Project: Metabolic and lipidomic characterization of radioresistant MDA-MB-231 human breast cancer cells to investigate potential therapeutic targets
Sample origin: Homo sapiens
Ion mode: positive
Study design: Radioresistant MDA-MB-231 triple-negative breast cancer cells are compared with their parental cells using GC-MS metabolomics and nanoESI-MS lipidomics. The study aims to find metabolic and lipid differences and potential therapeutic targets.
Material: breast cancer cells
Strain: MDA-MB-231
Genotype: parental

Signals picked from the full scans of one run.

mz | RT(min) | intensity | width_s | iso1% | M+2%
1013.2 | 0.86 | 4.2e4 | 9 | 52 | -
818.4 | 0.86 | 3.7e4 | 3 | - | -
802.8 | 0.86 | 8.0e4 | 13 | - | -
784.6 | 0.86 | 3.6e4 | 4 | - | -
787.9 | 0.86 | 6.0e4 | 12 | - | -
507.6 | 0.86 | 4.9e4 | 3 | - | -
610.9 | 0.86 | 4.0e4 | 5 | - | -
595.2 | 0.86 | 3.3e4 | 5 | - | -
1012.1 | 0.87 | 6.5e4 | 5 | - | -
802.0 | 0.87 | 5.1e4 | 2 | - | -
819.6 | 0.88 | 3.6e4 | 2 | - | -
733.5 | 0.88 | 3.4e4 | 4 | - | -
800.7 | 0.88 | 6.2e4 | 2 | - | -
734.5 | 0.88 | 3.9e4 | 6 | - | -
610.2 | 0.88 | 3.6e4 | 6 | - | -
507.6 | 0.89 | 5.0e4 | 2 | - | -
1010.6 | 0.89 | 4.4e4 | 2 | - | -
761.6 | 0.89 | 6.3e4 | 4 | - | -
1011.7 | 0.89 | 9.6e4 | 2 | - | -
786.9 | 0.89 | 9.1e4 | 12 | - | -
733.5 | 0.89 | 3.6e4 | 2 | - | -
789.2 | 0.89 | 3.5e4 | 8 | 59 | -
609.6 | 0.90 | 3.3e4 | 6 | - | -
819.1 | 0.90 | 6.2e4 | 12 | - | -
758.6 | 0.90 | 4.6e4 | 3 | - | -
808.6 | 0.90 | 3.3e4 | 13 | - | -
1011.3 | 0.90 | 1.0e5 | 9 | 74 | -
786.1 | 0.90 | 4.7e4 | 1 | - | -
758.9 | 0.91 | 3.9e4 | 2 | - | -
788.6 | 0.91 | 4.5e4 | 3 | - | -
818.2 | 0.91 | 3.2e4 | 6 | - | -
1010.9 | 0.91 | 7.5e4 | 3 | - | -
1011.6 | 0.92 | 8.7e4 | 1 | - | -
507.6 | 0.92 | 4.5e4 | 3 | - | -
788.4 | 0.92 | 4.7e4 | 5 | - | -
800.2 | 0.93 | 4.0e4 | 6 | - | -
1013.3 | 0.93 | 4.4e4 | 6 | 56 | -
746.5 | 0.93 | 3.6e4 | 2 | - | -
787.2 | 0.93 | 8.6e4 | 4 | - | -
1010.6 | 0.94 | 4.2e4 | 1 | - | -
720.7 | 0.94 | 3.2e4 | 2 | - | -
592.8 | 0.94 | 3.6e4 | 8 | - | -
733.7 | 0.94 | 3.5e4 | 2 | - | -
804.6 | 0.94 | 3.3e4 | 5 | - | -
720.5 | 0.94 | 4.1e4 | 8 | - | -
804.1 | 0.94 | 4.7e4 | 7 | - | -
800.6 | 0.95 | 6.8e4 | 6 | - | -
758.5 | 0.95 | 4.4e4 | 3 | - | -
594.9 | 0.95 | 4.1e4 | 7 | 46 | -
594.9 | 0.95 | 3.8e4 | 5 | 49 | -
610.5 | 0.95 | 3.3e4 | 8 | - | -
788.3 | 0.95 | 5.5e4 | 4 | - | -
746.4 | 0.95 | 3.5e4 | 3 | - | -
786.7 | 0.96 | 9.1e4 | 12 | - | -
758.6 | 0.96 | 3.7e4 | 2 | - | -
803.4 | 0.96 | 6.7e4 | 3 | - | -
507.6 | 0.96 | 5.3e4 | 8 | - | -
578.8 | 0.96 | 3.5e4 | 8 | 53 | -
611.1 | 0.96 | 4.2e4 | 5 | - | -
1013.6 | 0.96 | 3.9e4 | 4 | - | -
507.7 | 0.97 | 4.6e4 | 1 | - | -
1011.3 | 0.97 | 9.1e4 | 4 | - | -
720.3 | 0.97 | 3.5e4 | 5 | 62 | -
786.4 | 0.97 | 8.1e4 | 5 | - | -
787.9 | 0.97 | 6.0e4 | 8 | - | -
787.8 | 0.97 | 6.9e4 | 14 | - | -
803.1 | 0.97 | 7.5e4 | 5 | 66 | -
1012.3 | 0.98 | 7.5e4 | 5 | - | -
732.6 | 0.98 | 6.0e4 | 11 | - | -
818.8 | 0.98 | 5.2e4 | 4 | - | -
1009.2 | 0.98 | 3.2e4 | 1 | - | -
758.5 | 0.99 | 3.9e4 | 6 | - | -
593.0 | 0.99 | 3.4e4 | 12 | - | -
608.8 | 0.99 | 3.5e4 | 10 | - | -
802.7 | 1.00 | 8.9e4 | 12 | 62 | -
1011.7 | 1.00 | 1.0e5 | 7 | - | -
1013.2 | 1.00 | 3.8e4 | 3 | 72 | 29
785.9 | 1.00 | 3.3e4 | 3 | - | -
789.1 | 1.00 | 3.5e4 | 5 | - | -
761.2 | 1.00 | 3.5e4 | 1 | - | -
761.5 | 1.01 | 5.9e4 | 5 | 55 | -
801.0 | 1.01 | 6.9e4 | 21 | - | -
800.7 | 1.02 | 5.3e4 | 3 | - | -
818.4 | 1.02 | 4.5e4 | 8 | - | -
594.8 | 1.02 | 3.4e4 | 8 | - | -
1011.2 | 1.02 | 8.7e4 | 3 | - | -
819.5 | 1.03 | 4.3e4 | 6 | - | -
761.9 | 1.03 | 3.3e4 | 1 | - | -
746.5 | 1.03 | 3.3e4 | 6 | - | -
1010.6 | 1.03 | 5.3e4 | 2 | - | -
760.6 | 1.04 | 1.2e5 | 14 | - | -
732.7 | 1.04 | 5.3e4 | 1 | - | -
720.5 | 1.04 | 4.5e4 | 5 | 40 | -
1013.8 | 1.04 | 3.5e4 | 6 | - | -
610.8 | 1.04 | 4.0e4 | 8 | - | -
1011.5 | 1.04 | 9.1e4 | 4 | - | -
801.0 | 1.05 | 6.4e4 | 2 | 79 | -
594.8 | 1.05 | 4.0e4 | 11 | - | -
803.2 | 1.05 | 8.6e4 | 10 | 53 | 24
1012.1 | 1.05 | 7.1e4 | 7 | - | -
1010.5 | 1.05 | 3.7e4 | 5 | - | -
532.2 | 1.05 | 3.7e4 | 13 | - | -
760.5 | 1.05 | 1.0e5 | 5 | 53 | -
1013.1 | 1.05 | 4.5e4 | 1 | - | -
610.9 | 1.05 | 3.7e4 | 9 | - | -
1012.7 | 1.06 | 6.2e4 | 3 | - | -
609.1 | 1.06 | 3.3e4 | 13 | - | -
786.7 | 1.06 | 8.6e4 | 6 | - | -
734.5 | 1.06 | 3.7e4 | 10 | - | -
610.0 | 1.06 | 3.2e4 | 19 | - | -
819.2 | 1.06 | 5.0e4 | 2 | - | -
761.3 | 1.06 | 4.0e4 | 1 | 73 | -
1012.5 | 1.06 | 7.2e4 | 9 | - | -
733.6 | 1.07 | 3.6e4 | 3 | - | -
507.6 | 1.07 | 4.5e4 | 5 | 30 | -
802.6 | 1.07 | 7.1e4 | 5 | - | -
819.0 | 1.07 | 5.3e4 | 11 | - | -
784.5 | 1.08 | 3.3e4 | 4 | - | -
803.4 | 1.08 | 7.8e4 | 1 | - | -
819.0 | 1.08 | 5.1e4 | 4 | - | -
1013.4 | 1.08 | 4.3e4 | 6 | - | -
800.1 | 1.09 | 3.4e4 | 5 | - | -
786.5 | 1.09 | 1.1e5 | 7 | - | -
802.0 | 1.09 | 5.1e4 | 13 | - | -
746.5 | 1.10 | 3.5e4 | 5 | - | -
506.6 | 1.10 | 1.2e5 | 22 | - | -
1012.2 | 1.10 | 7.2e4 | 4 | - | -
788.3 | 1.10 | 5.2e4 | 10 | - | -
594.9 | 1.10 | 3.8e4 | 4 | - | -
788.9 | 1.10 | 3.8e4 | 5 | 66 | -
819.6 | 1.10 | 3.6e4 | 3 | - | -
761.2 | 1.11 | 4.5e4 | 2 | 62 | -
1011.2 | 1.11 | 9.3e4 | 3 | - | -
733.5 | 1.11 | 3.6e4 | 4 | - | -
592.8 | 1.11 | 3.5e4 | 9 | - | -
1010.6 | 1.12 | 4.1e4 | 7 | - | -
804.4 | 1.12 | 4.1e4 | 1 | - | -
801.2 | 1.12 | 6.3e4 | 5 | - | -
734.5 | 1.13 | 3.5e4 | 7 | - | -
1011.2 | 1.13 | 1.1e5 | 4 | 65 | -
758.4 | 1.13 | 4.5e4 | 2 | - | -
761.5 | 1.13 | 6.0e4 | 4 | 53 | -
762.0 | 1.13 | 3.8e4 | 1 | - | -
610.9 | 1.13 | 4.0e4 | 12 | - | -
758.6 | 1.14 | 4.1e4 | 6 | 64 | -
1012.6 | 1.14 | 7.1e4 | 2 | - | -
800.4 | 1.14 | 3.6e4 | 2 | - | -
819.0 | 1.14 | 5.2e4 | 8 | - | -
720.5 | 1.14 | 4.5e4 | 8 | - | -
609.2 | 1.14 | 3.7e4 | 8 | - | -
802.3 | 1.15 | 5.0e4 | 2 | - | -
1013.2 | 1.15 | 4.3e4 | 11 | - | -
803.6 | 1.15 | 4.1e4 | 1 | - | -
720.2 | 1.15 | 3.3e4 | 2 | - | -
733.5 | 1.15 | 3.5e4 | 10 | - | -
760.6 | 1.16 | 1.1e5 | 7 | 52 | -
800.4 | 1.16 | 5.3e4 | 5 | - | -
733.6 | 1.16 | 3.9e4 | 3 | - | -
1011.6 | 1.16 | 8.1e4 | 2 | - | -
786.1 | 1.16 | 5.5e4 | 2 | - | -
818.9 | 1.17 | 5.5e4 | 13 | - | -
507.6 | 1.17 | 4.9e4 | 5 | - | -
800.7 | 1.17 | 5.7e4 | 8 | - | -
1012.9 | 1.17 | 4.7e4 | 9 | - | -
788.3 | 1.18 | 5.2e4 | 10 | 51 | -
746.5 | 1.18 | 3.4e4 | 4 | 56 | -
1011.4 | 1.18 | 9.9e4 | 14 | - | -
801.2 | 1.18 | 7.0e4 | 5 | - | -
610.9 | 1.18 | 3.5e4 | 9 | - | -
758.9 | 1.18 | 4.1e4 | 7 | - | -
802.6 | 1.18 | 7.8e4 | 5 | - | -
732.5 | 1.18 | 6.7e4 | 8 | - | -
759.7 | 1.18 | 4.0e4 | 3 | - | -
803.2 | 1.19 | 7.5e4 | 1 | - | -
784.6 | 1.19 | 3.7e4 | 13 | 69 | -
1010.8 | 1.19 | 4.9e4 | 1 | - | -
1013.7 | 1.19 | 3.6e4 | 5 | - | -
594.9 | 1.19 | 3.4e4 | 11 | - | -
786.7 | 1.19 | 8.6e4 | 2 | - | -
1011.1 | 1.20 | 9.5e4 | 4 | - | -
610.8 | 1.20 | 3.5e4 | 2 | - | -
732.5 | 1.20 | 7.4e4 | 9 | - | -
802.8 | 1.21 | 8.2e4 | 13 | - | -
761.6 | 1.21 | 6.2e4 | 6 | - | -
786.5 | 1.21 | 8.4e4 | 4 | - | -
801.2 | 1.21 | 6.8e4 | 10 | - | -
507.6 | 1.21 | 4.9e4 | 4 | - | -
820.4 | 1.21 | 3.6e4 | 8 | - | -
800.9 | 1.22 | 5.8e4 | 2 | - | -
787.8 | 1.22 | 7.1e4 | 11 | - | -
819.3 | 1.23 | 4.8e4 | 5 | - | -
720.5 | 1.23 | 4.3e4 | 7 | - | -
782.6 | 1.23 | 3.3e4 | 5 | - | -
788.6 | 1.24 | 4.6e4 | 8 | - | -
1010.5 | 1.24 | 4.3e4 | 4 | - | -
788.7 | 1.24 | 4.4e4 | 3 | - | -
1012.8 | 1.24 | 5.3e4 | 1 | 48 | -
626.9 | 1.24 | 3.2e4 | 7 | 61 | -
718.5 | 1.25 | 3.3e4 | 7 | 54 | -
800.8 | 1.25 | 6.9e4 | 3 | - | -
819.4 | 1.26 | 4.8e4 | 2 | - | -
818.5 | 1.26 | 4.7e4 | 5 | - | -
758.3 | 1.26 | 3.4e4 | 5 | - | -
787.0 | 1.26 | 9.3e4 | 18 | - | -
1013.2 | 1.26 | 4.8e4 | 16 | - | -
786.1 | 1.27 | 3.8e4 | 1 | - | -
761.2 | 1.27 | 4.7e4 | 2 | - | -
507.6 | 1.27 | 5.4e4 | 4 | - | -
803.8 | 1.27 | 5.0e4 | 4 | - | -
804.1 | 1.27 | 5.0e4 | 9 | - | -
1011.0 | 1.28 | 7.5e4 | 1 | - | -
787.0 | 1.28 | 1.0e5 | 26 | - | -
820.3 | 1.28 | 3.7e4 | 7 | - | -
594.6 | 1.28 | 3.6e4 | 6 | 60 | -
761.3 | 1.29 | 4.8e4 | 1 | - | -
758.5 | 1.29 | 4.2e4 | 13 | - | -
746.7 | 1.29 | 4.2e4 | 2 | - | -
608.7 | 1.29 | 3.3e4 | 13 | - | -
803.5 | 1.29 | 7.0e4 | 1 | - | -
507.6 | 1.29 | 5.7e4 | 6 | - | -
818.8 | 1.29 | 5.4e4 | 8 | - | -
789.1 | 1.29 | 3.5e4 | 3 | - | -
760.6 | 1.30 | 1.2e5 | 13 | 52 | -
1013.6 | 1.30 | 3.8e4 | 2 | - | -
1010.9 | 1.30 | 6.7e4 | 1 | - | -
800.4 | 1.30 | 5.3e4 | 4 | - | -
611.0 | 1.30 | 3.4e4 | 1 | - | -
610.9 | 1.30 | 4.0e4 | 6 | - | -
746.7 | 1.30 | 3.5e4 | 2 | - | -
788.5 | 1.31 | 4.8e4 | 2 | - | -
720.5 | 1.31 | 3.5e4 | 5 | 58 | -
802.8 | 1.31 | 9.4e4 | 16 | - | -
758.7 | 1.32 | 4.2e4 | 7 | - | -
801.1 | 1.32 | 5.9e4 | 4 | - | -
1013.4 | 1.32 | 5.2e4 | 6 | - | -
608.9 | 1.33 | 3.7e4 | 10 | - | -
1010.3 | 1.33 | 3.6e4 | 8 | - | -
820.0 | 1.33 | 3.9e4 | 11 | - | -
788.1 | 1.33 | 6.0e4 | 7 | - | -
1011.6 | 1.34 | 9.6e4 | 2 | - | -
800.6 | 1.34 | 6.0e4 | 8 | - | -
819.0 | 1.34 | 5.6e4 | 2 | - | -
761.3 | 1.34 | 5.0e4 | 3 | - | -
762.6 | 1.34 | 3.3e4 | 11 | 54 | -
800.4 | 1.34 | 5.3e4 | 3 | - | -
746.5 | 1.34 | 4.3e4 | 12 | - | -
804.6 | 1.34 | 4.4e4 | 2 | - | -
506.6 | 1.35 | 1.1e5 | 2 | - | -
1012.9 | 1.35 | 5.2e4 | 1 | - | -
786.0 | 1.35 | 3.4e4 | 2 | - | -
787.4 | 1.35 | 7.7e4 | 1 | - | -
720.8 | 1.36 | 3.2e4 | 2 | - | -
786.5 | 1.36 | 8.3e4 | 8 | - | -
804.1 | 1.36 | 4.9e4 | 1 | 56 | -
817.3 | 1.36 | 3.5e4 | 8 | - | -
1011.3 | 1.36 | 9.9e4 | 16 | 76 | -
1010.8 | 1.37 | 7.1e4 | 5 | - | -
818.7 | 1.37 | 5.7e4 | 7 | - | -
1010.4 | 1.37 | 3.8e4 | 6 | - | -
803.7 | 1.37 | 7.3e4 | 5 | - | -
760.0 | 1.37 | 3.7e4 | 2 | - | -
720.4 | 1.37 | 4.2e4 | 14 | - | -
784.7 | 1.38 | 3.3e4 | 11 | - | -
1012.1 | 1.38 | 7.2e4 | 13 | - | -
734.7 | 1.38 | 4.1e4 | 2 | - | -
784.8 | 1.38 | 3.3e4 | 10 | - | -
786.7 | 1.39 | 1.0e5 | 7 | - | -
786.9 | 1.39 | 9.4e4 | 9 | - | -
800.3 | 1.39 | 4.1e4 | 2 | - | -
594.9 | 1.39 | 4.3e4 | 17 | - | -
758.7 | 1.39 | 3.4e4 | 1 | - | -
732.6 | 1.39 | 6.7e4 | 13 | 53 | -
804.0 | 1.39 | 5.5e4 | 10 | - | -
507.6 | 1.39 | 5.1e4 | 7 | 46 | -
734.5 | 1.39 | 3.4e4 | 5 | 36 | -
818.9 | 1.39 | 4.4e4 | 1 | - | -
802.0 | 1.40 | 5.5e4 | 6 | - | -
803.1 | 1.40 | 8.8e4 | 8 | - | -
1011.0 | 1.40 | 8.7e4 | 3 | - | -
788.9 | 1.40 | 4.3e4 | 3 | - | -
760.6 | 1.40 | 1.1e5 | 4 | - | -
819.1 | 1.40 | 5.7e4 | 21 | 68 | -
801.3 | 1.40 | 5.2e4 | 1 | - | -
1013.7 | 1.41 | 3.8e4 | 2 | - | -
593.0 | 1.41 | 3.2e4 | 9 | 62 | -
789.3 | 1.41 | 4.2e4 | 5 | - | -
610.9 | 1.41 | 3.5e4 | 12 | - | -
802.4 | 1.41 | 5.6e4 | 1 | - | -
819.7 | 1.42 | 4.0e4 | 2 | - | -
804.1 | 1.42 | 5.0e4 | 6 | - | -
801.9 | 1.42 | 4.6e4 | 6 | - | -
507.7 | 1.43 | 3.7e4 | 1 | - | -
1010.5 | 1.43 | 5.0e4 | 6 | - | -
610.6 | 1.43 | 4.3e4 | 13 | - | -
720.6 | 1.43 | 3.5e4 | 3 | - | -
761.2 | 1.43 | 4.3e4 | 5 | - | -
746.6 | 1.43 | 3.5e4 | 6 | - | -
594.9 | 1.44 | 3.6e4 | 5 | - | -
818.9 | 1.44 | 5.4e4 | 3 | - | -
785.8 | 1.44 | 3.4e4 | 2 | - | -
803.3 | 1.44 | 7.4e4 | 4 | - | -
801.0 | 1.45 | 6.8e4 | 17 | - | -
819.4 | 1.45 | 4.4e4 | 2 | - | -
1009.3 | 1.45 | 3.5e4 | 8 | - | -
610.9 | 1.45 | 4.3e4 | 11 | 51 | -
760.6 | 1.46 | 1.1e5 | 2 | - | -
786.1 | 1.46 | 4.8e4 | 2 | - | -
818.2 | 1.47 | 3.5e4 | 3 | - | -
758.5 | 1.47 | 4.4e4 | 9 | - | -
1013.2 | 1.47 | 4.4e4 | 8 | - | -
782.5 | 1.47 | 3.3e4 | 5 | 67 | -
1010.6 | 1.47 | 4.1e4 | 3 | - | -
819.6 | 1.47 | 3.4e4 | 1 | - | -
1011.5 | 1.48 | 9.3e4 | 9 | - | -
801.3 | 1.48 | 6.6e4 | 16 | - | -
734.7 | 1.48 | 3.9e4 | 2 | 44 | -
784.6 | 1.48 | 3.6e4 | 9 | - | -
1013.3 | 1.48 | 4.8e4 | 7 | - | -
733.5 | 1.48 | 3.6e4 | 8 | - | -
802.6 | 1.49 | 7.3e4 | 8 | - | -
802.1 | 1.49 | 6.0e4 | 9 | - | -
802.1 | 1.50 | 6.5e4 | 9 | - | -
746.5 | 1.50 | 3.6e4 | 4 | 70 | -
1056.8 | 1.50 | 3.3e4 | 1 | - | -
760.5 | 1.50 | 1.2e5 | 2 | - | -
803.4 | 1.50 | 8.0e4 | 1 | - | -
732.5 | 1.51 | 6.0e4 | 4 | - | -
788.7 | 1.51 | 4.5e4 | 7 | - | -
506.6 | 1.51 | 1.2e5 | 15 | - | -
593.2 | 1.52 | 3.2e4 | 6 | - | -
595.3 | 1.52 | 3.2e4 | 5 | - | -
803.0 | 1.52 | 8.5e4 | 21 | - | -
803.6 | 1.52 | 6.5e4 | 4 | - | -
818.5 | 1.52 | 4.9e4 | 3 | - | -
761.6 | 1.52 | 6.2e4 | 8 | - | -
507.6 | 1.52 | 5.7e4 | 5 | - | -
801.8 | 1.52 | 4.8e4 | 8 | - | -
819.3 | 1.53 | 5.1e4 | 3 | 72 | -
1010.4 | 1.53 | 4.4e4 | 6 | - | -
1011.1 | 1.53 | 8.9e4 | 6 | - | -
746.5 | 1.53 | 3.5e4 | 5 | - | -
760.6 | 1.53 | 1.2e5 | 5 | - | -
594.9 | 1.53 | 4.4e4 | 5 | - | -
818.9 | 1.54 | 5.4e4 | 10 | - | -
734.6 | 1.54 | 3.9e4 | 5 | 35 | -
732.6 | 1.54 | 6.9e4 | 8 | 52 | -
1013.2 | 1.54 | 4.5e4 | 10 | - | -
1010.7 | 1.54 | 4.3e4 | 2 | - | -
804.8 | 1.54 | 3.2e4 | 6 | - | -
786.6 | 1.54 | 9.4e4 | 11 | - | -
1011.4 | 1.55 | 1.0e5 | 12 | - | -
746.5 | 1.55 | 3.4e4 | 5 | 63 | -
818.1 | 1.55 | 3.3e4 | 1 | - | -
787.2 | 1.55 | 9.8e4 | 13 | - | -
803.1 | 1.55 | 8.4e4 | 5 | - | -
594.6 | 1.55 | 3.7e4 | 9 | - | -
758.7 | 1.56 | 4.6e4 | 6 | - | -
758.8 | 1.56 | 3.5e4 | 2 | - | -
782.6 | 1.56 | 3.5e4 | 8 | - | -
1013.7 | 1.57 | 4.1e4 | 4 | 62 | -
804.1 | 1.57 | 5.4e4 | 5 | - | -
786.1 | 1.57 | 5.0e4 | 2 | - | -
1013.1 | 1.57 | 3.7e4 | 2 | - | -
578.7 | 1.58 | 3.6e4 | 17 | - | -
1012.1 | 1.58 | 7.8e4 | 14 | - | -
800.9 | 1.58 | 6.6e4 | 10 | - | -
507.6 | 1.59 | 6.1e4 | 3 | - | -
761.4 | 1.59 | 5.2e4 | 4 | - | -
594.9 | 1.59 | 4.2e4 | 9 | - | -
592.9 | 1.60 | 3.5e4 | 9 | - | -
532.1 | 1.60 | 3.2e4 | 1 | - | -
787.9 | 1.60 | 5.1e4 | 1 | - | -
818.9 | 1.60 | 5.1e4 | 6 | - | -
788.7 | 1.60 | 4.7e4 | 11 | - | -
720.5 | 1.60 | 4.7e4 | 10 | 48 | -
803.9 | 1.60 | 5.9e4 | 8 | - | -
804.3 | 1.60 | 4.9e4 | 4 | - | -
760.0 | 1.61 | 5.0e4 | 3 | - | -
507.6 | 1.61 | 4.3e4 | 3 | 53 | -
805.4 | 1.61 | 3.5e4 | 2 | - | -
803.2 | 1.61 | 8.4e4 | 5 | - | -
746.5 | 1.62 | 3.5e4 | 10 | 54 | -
1012.7 | 1.62 | 5.2e4 | 1 | - | -
784.6 | 1.62 | 4.0e4 | 4 | - | -
610.5 | 1.62 | 3.5e4 | 9 | - | -
801.4 | 1.62 | 5.0e4 | 3 | - | -
506.6 | 1.63 | 1.1e5 | 1 | - | -
801.0 | 1.63 | 6.5e4 | 18 | - | -
1010.4 | 1.63 | 3.7e4 | 5 | - | -
1013.3 | 1.63 | 5.4e4 | 12 | - | -
787.2 | 1.64 | 8.8e4 | 12 | - | -
787.5 | 1.64 | 7.5e4 | 5 | 65 | -
1010.8 | 1.64 | 6.0e4 | 2 | - | -
578.7 | 1.64 | 3.4e4 | 7 | - | -
733.6 | 1.64 | 3.6e4 | 6 | - | -
786.0 | 1.64 | 4.7e4 | 5 | - | -
609.2 | 1.64 | 3.2e4 | 12 | - | -
761.6 | 1.64 | 6.7e4 | 11 | - | -
1012.3 | 1.65 | 7.7e4 | 12 | - | -
801.0 | 1.65 | 6.2e4 | 4 | - | -
